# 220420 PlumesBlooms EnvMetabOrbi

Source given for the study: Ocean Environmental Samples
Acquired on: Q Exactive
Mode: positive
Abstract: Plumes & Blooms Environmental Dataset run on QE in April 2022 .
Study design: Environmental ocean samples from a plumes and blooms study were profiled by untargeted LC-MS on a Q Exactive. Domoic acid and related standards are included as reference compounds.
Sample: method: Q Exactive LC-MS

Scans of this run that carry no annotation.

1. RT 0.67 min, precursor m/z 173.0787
{"msms": [[100.112, 13], [114.091, 10], [117.991, 13], [128.144, 7], [128.951, 13], [131.930, 7], [139.076, 10], [149.940, 14], [156.102, 15], [173.079, 999]]}

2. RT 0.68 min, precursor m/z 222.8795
{"msms": [[145.050, 51], [164.921, 999]]}

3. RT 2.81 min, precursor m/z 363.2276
{"msms": [[105.070, 184], [109.101, 53], [118.050, 65], [119.086, 81], [149.024, 64], [229.159, 44], [319.202, 327], [331.129, 45], [345.148, 66], [363.231, 999]]}

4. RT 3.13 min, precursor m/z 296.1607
{"msms": [[149.096, 96], [162.103, 155], [165.091, 101], [191.107, 62], [192.102, 60], [208.133, 57], [238.108, 62], [250.144, 170], [278.103, 49], [296.157, 999]]}

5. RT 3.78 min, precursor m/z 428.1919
{"msms": [[184.074, 603], [329.139, 501], [347.113, 590], [347.150, 474], [365.124, 465], [375.107, 583], [375.145, 645], [393.118, 999], [393.156, 693], [411.121, 515]]}

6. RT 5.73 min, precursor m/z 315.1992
{"msms": [[81.070, 146], [93.070, 92], [95.086, 169], [119.086, 149], [143.016, 108], [189.164, 94], [280.126, 142], [283.143, 135], [298.137, 151], [315.200, 999]]}

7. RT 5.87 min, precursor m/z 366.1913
{"msms": [[89.060, 243], [257.153, 195], [285.149, 377], [303.159, 423], [313.144, 303], [331.117, 215], [331.154, 859], [343.113, 300], [349.128, 286], [349.165, 999]]}

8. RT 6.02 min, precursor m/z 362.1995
{"msms": [[100.039, 74], [110.060, 134], [118.050, 76], [185.096, 41], [192.069, 78], [202.123, 119], [210.080, 45], [280.191, 121], [298.202, 999], [344.189, 76]]}

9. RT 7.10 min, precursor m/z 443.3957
{"msms": [[170.154, 999], [339.301, 478], [443.396, 109]]}

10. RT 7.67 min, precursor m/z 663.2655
{"msms": [[214.159, 581], [229.183, 240], [256.206, 161], [342.279, 54], [491.363, 999], [619.276, 566], [663.265, 749]]}

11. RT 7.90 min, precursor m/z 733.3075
{"msms": [[214.159, 300], [216.176, 32], [229.183, 174], [256.206, 100], [298.254, 32], [342.281, 33], [587.392, 33], [605.395, 407], [615.785, 26], [733.307, 999]]}

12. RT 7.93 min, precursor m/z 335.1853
{"msms": [[95.086, 108], [97.029, 180], [123.080, 134], [159.117, 110], [233.117, 315], [271.170, 121], [299.164, 114], [317.174, 174], [317.212, 167], [335.184, 999]]}

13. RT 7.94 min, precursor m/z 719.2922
{"msms": [[214.160, 162], [229.183, 81], [230.190, 42], [256.207, 50], [265.120, 41], [477.346, 93], [529.376, 93], [531.356, 44], [591.382, 271], [719.291, 999]]}

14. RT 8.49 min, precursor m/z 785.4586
{"msms": [[95.049, 52], [97.946, 65], [125.131, 55], [307.158, 54], [429.770, 57], [569.410, 60], [634.568, 60], [707.430, 132], [725.435, 308], [785.459, 999]]}

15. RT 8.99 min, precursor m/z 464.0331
{"msms": [[81.070, 43], [301.020, 101], [379.940, 999], [423.290, 44], [464.033, 721]]}

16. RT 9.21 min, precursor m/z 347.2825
{"msms": [[123.055, 183], [235.181, 999], [311.306, 92]]}

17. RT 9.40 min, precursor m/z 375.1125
{"msms": [[81.070, 882], [93.070, 685], [95.086, 999], [105.070, 754], [107.086, 671], [109.065, 668], [243.138, 783], [303.160, 761], [339.137, 845], [357.206, 824]]}

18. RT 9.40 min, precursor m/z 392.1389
{"msms": [[149.024, 999], [150.027, 476], [156.139, 48], [167.034, 81], [182.058, 91], [303.159, 48], [339.134, 85], [374.306, 132]]}

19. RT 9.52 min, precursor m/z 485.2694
{"msms": [[95.086, 59], [139.016, 304], [213.053, 67], [285.243, 999], [405.240, 143], [485.270, 82]]}

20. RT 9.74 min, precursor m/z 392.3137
{"msms": [[149.024, 356], [150.027, 172], [167.034, 31], [168.038, 19], [375.218, 17], [392.315, 999]]}

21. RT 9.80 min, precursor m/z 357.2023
{"msms": [[95.086, 40], [184.097, 105], [195.102, 58], [296.295, 999], [357.204, 127]]}

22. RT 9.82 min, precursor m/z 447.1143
{"msms": [[144.102, 162], [145.106, 64], [236.150, 999], [237.153, 748], [429.341, 757], [432.091, 53], [447.115, 957]]}

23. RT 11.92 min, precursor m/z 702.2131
{"msms": [[91.057, 570], [167.055, 213], [223.064, 395], [225.043, 282], [285.010, 572], [299.062, 528], [355.070, 999], [359.029, 583], [371.102, 279], [429.089, 333]]}

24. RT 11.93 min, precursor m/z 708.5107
{"msms": [[363.416, 53], [383.139, 300], [439.202, 429], [485.952, 50], [495.266, 999], [513.280, 50], [551.329, 650], [607.392, 884], [643.036, 57], [663.452, 558]]}

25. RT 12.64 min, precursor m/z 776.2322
{"msms": [[91.057, 597], [167.056, 240], [223.064, 314], [225.043, 274], [285.010, 571], [299.062, 782], [355.070, 999], [359.029, 537], [371.102, 273], [429.089, 246]]}

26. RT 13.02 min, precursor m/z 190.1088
{"msms": [[100.076, 54], [103.956, 182], [107.903, 49], [118.949, 56], [119.957, 66], [121.966, 999], [144.982, 225], [144.994, 60], [149.024, 176], [173.082, 49]]}
